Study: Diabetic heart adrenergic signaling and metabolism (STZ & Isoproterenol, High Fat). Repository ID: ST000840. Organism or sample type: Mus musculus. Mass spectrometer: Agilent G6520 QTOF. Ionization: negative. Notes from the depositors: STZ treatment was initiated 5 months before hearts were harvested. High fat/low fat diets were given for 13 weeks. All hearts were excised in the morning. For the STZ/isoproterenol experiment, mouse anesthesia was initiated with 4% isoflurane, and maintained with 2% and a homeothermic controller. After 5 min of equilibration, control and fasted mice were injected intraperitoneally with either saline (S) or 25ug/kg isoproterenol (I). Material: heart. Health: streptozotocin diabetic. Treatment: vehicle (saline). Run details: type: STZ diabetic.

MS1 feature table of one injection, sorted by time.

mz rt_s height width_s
328.970 1143 1.7e3 5
177.035 1143 1.1e3 8
357.078 1143 8.6e2 11
103.036 1144 1.6e3 6
226.008 1144 8.7e2 9
413.103 1145 1.7e3 9
536.052 1145 1.6e3 9
211.048 1145 1.2e3 5
173.076 1146 1.6e3 10
117.013 1148 3.2e3 7
138.981 1148 1.4e3 19
288.035 1149 1.1e3 7
278.029 1150 2.8e3 9
174.962 1150 1.4e3 14
74.021 1150 1.2e3 14
300.039 1151 4.2e3 10
349.011 1151 3.8e3 8
565.034 1151 1.8e3 12
159.005 1152 3.4e3 10
386.956 1152 2.3e3 9
136.979 1152 2.0e3 11
461.259 1152 1.6e3 74
157.005 1152 1.6e3 9
348.013 1152 1.1e3 6
158.008 1152 8.1e2 12
313.959 1153 2.4e3 19
316.955 1153 1.1e3 19
154.989 1154 3.5e3 12
235.984 1154 3.5e3 19
392.932 1154 1.8e3 17
72.991 1154 1.5e3 8
315.957 1154 1.5e3 19
828.964 1154 1.2e3 10
136.023 1154 9.6e2 6
240.993 1157 1.1e3 19
463.261 1158 7.9e2 10
693.953 1162 8.9e2 76
395.076 1163 2.9e3 12
449.278 1163 1.0e3 30
132.025 1163 7.9e2 11
292.881 1164 2.0e3 9
210.922 1164 1.4e3 8
116.955 1164 1.2e3 17
598.019 1165 2.2e3 9
310.891 1165 9.4e2 12
208.928 1166 3.1e3 10
338.056 1166 2.2e3 8
207.064 1166 1.3e3 8
146.040 1166 9.7e2 5
268.891 1166 8.0e2 11
261.029 1167 1.7e3 9
275.085 1167 8.5e2 5
231.016 1168 3.8e3 9
286.958 1168 3.7e3 9
302.935 1168 1.2e3 4
311.004 1168 8.7e2 8
307.071 1168 8.1e2 14
480.996 1169 2.4e3 7
174.948 1169 1.4e3 25
618.069 1169 1.1e3 12
160.955 1169 9.8e2 8
536.081 1169 8.9e2 9
316.968 1169 8.3e2 10
496.975 1169 8.1e2 8
462.929 1170 4.2e3 10
78.956 1170 3.1e3 13
489.024 1170 1.2e3 7
257.918 1170 9.3e2 23
522.897 1170 8.2e2 6
457.058 1170 8.0e2 10
444.922 1171 2.0e3 9
392.937 1171 1.7e3 9
410.951 1171 1.4e3 9
332.972 1171 1.4e3 10
348.932 1171 1.3e3 7
116.951 1171 8.3e2 15
422.996 1172 1.8e3 11
307.064 1172 9.5e2 19
828.970 1173 1.3e3 54
587.092 1173 1.1e3 8
212.954 1174 2.9e3 11
404.926 1174 1.9e3 10
351.045 1174 1.8e3 9
208.934 1175 3.5e3 5
192.981 1175 3.3e3 11
248.974 1175 3.1e3 9
386.923 1175 2.3e3 6
364.989 1175 1.4e3 7
290.934 1175 1.2e3 6
437.045 1176 1.1e3 5
247.035 1176 9.3e2 8
264.031 1177 8.3e2 12
807.102 1178 1.7e3 8
822.082 1178 1.4e3 13
391.560 1178 1.3e3 13
495.048 1178 1.2e3 10
444.918 1178 8.0e2 5
172.999 1179 3.9e3 9
111.004 1180 1.8e3 8
129.016 1181 1.5e3 7
116.954 1181 1.0e3 12
156.936 1181 9.7e2 12
463.257 1181 9.1e2 18
481.022 1182 1.9e3 5
364.880 1182 9.6e2 13
332.973 1182 9.6e2 10
260.020 1182 8.2e2 11
288.902 1183 2.9e3 25
288.948 1183 1.8e3 12
231.008 1183 1.6e3 12
310.898 1183 1.3e3 10
312.894 1183 9.1e2 7
292.883 1184 2.3e3 21
194.903 1185 2.1e3 29
173.951 1185 1.3e3 56
134.042 1186 2.8e3 11
280.225 1186 1.1e3 9
295.083 1186 8.1e2 33
266.080 1187 8.4e2 9
112.047 1187 8.0e2 165
206.061 1188 2.1e3 11
266.930 1188 1.6e3 7
118.938 1189 3.5e3 9
134.908 1189 1.6e3 7
564.036 1189 9.8e2 8
513.029 1191 2.7e3 10
252.906 1191 1.9e3 6
272.875 1191 1.3e3 28
203.042 1191 9.8e2 10
236.015 1192 3.6e3 11
435.053 1192 2.7e3 21
731.072 1192 1.6e3 7
282.242 1192 1.0e3 46
959.946 1192 8.8e2 24
420.982 1192 8.8e2 6
747.045 1192 8.5e2 7
478.969 1193 2.2e3 9
400.995 1193 1.7e3 8
338.040 1193 1.3e3 12
210.988 1193 9.4e2 5
380.971 1193 9.0e2 7
753.057 1193 8.5e2 4
272.080 1194 3.6e3 13
258.913 1194 3.3e3 150
345.001 1194 1.5e3 10
256.230 1194 7.8e2 8
671.062 1195 3.3e3 11
935.155 1195 1.1e3 8
382.976 1195 9.6e2 8
693.042 1195 9.3e2 14
677.072 1195 8.8e2 12
306.560 1195 8.2e2 11
230.014 1196 2.1e3 16
247.039 1196 1.8e3 25
661.107 1196 1.4e3 12
143.042 1196 9.9e2 16
116.954 1197 1.0e3 21
959.957 1197 8.8e2 12
655.090 1198 3.9e3 13
198.947 1198 3.7e3 13
504.062 1198 1.4e3 8
270.930 1198 1.3e3 10
386.017 1198 8.6e2 8
308.066 1198 8.6e2 23
366.914 1199 2.9e3 9
174.947 1199 1.3e3 8
127.071 1199 1.2e3 9
197.949 1199 8.7e2 12
171.060 1200 2.1e3 9
354.034 1200 1.1e3 12
136.931 1201 2.5e3 63
489.269 1201 9.7e2 10
396.853 1202 8.0e2 50
234.915 1203 3.1e3 16
336.888 1203 2.1e3 39
455.085 1203 1.4e3 8
268.892 1203 9.8e2 9
259.912 1203 8.1e2 38
214.908 1204 1.9e3 13
364.879 1204 1.7e3 12
196.897 1204 1.3e3 18
312.897 1204 1.0e3 38
272.877 1204 8.6e2 18
233.917 1205 4.1e3 13
292.882 1205 2.7e3 15
210.924 1205 2.3e3 36
310.891 1205 1.6e3 17
580.029 1205 1.1e3 10
449.275 1205 9.6e2 39
294.880 1205 8.4e2 10
174.949 1206 1.3e3 16
156.940 1207 1.0e3 40
643.099 1207 1.0e3 12
489.263 1208 8.9e2 15
257.916 1209 1.2e3 37
332.851 1210 9.1e2 13
304.051 1211 3.5e3 10
513.029 1212 1.6e3 12
230.990 1213 2.4e3 9
423.016 1213 1.1e3 12
